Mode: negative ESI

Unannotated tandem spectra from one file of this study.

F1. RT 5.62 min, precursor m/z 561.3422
mz,intensity
57.0332,16
59.0126,100
62.0569,10
79.0800,11
81.0927,11
255.9086,12
305.9264,13

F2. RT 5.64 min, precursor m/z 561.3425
mz,intensity
57.0332,35
59.0124,100
94.2672,23
126.4409,29
151.2925,26
158.7229,25
221.3132,40
485.7042,25

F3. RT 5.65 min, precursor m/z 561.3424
mz,intensity
52.8727,21
57.0332,22
58.6165,19
59.0126,100
97.8209,22
166.3006,20
250.7077,24

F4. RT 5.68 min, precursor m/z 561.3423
mz,intensity
55.7346,50
56.3118,50
59.0126,100
82.8722,60
90.6995,56
221.3238,64
272.6168,63
294.6718,71

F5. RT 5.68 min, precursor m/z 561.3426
mz,intensity
59.0125,46
74.0201,10
215.1146,100
304.2875,19
414.8724,11
427.7015,10
539.8649,11

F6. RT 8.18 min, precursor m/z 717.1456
mz,intensity
65.0018,100
233.2584,60
321.8643,72
348.1194,68
570.6133,72
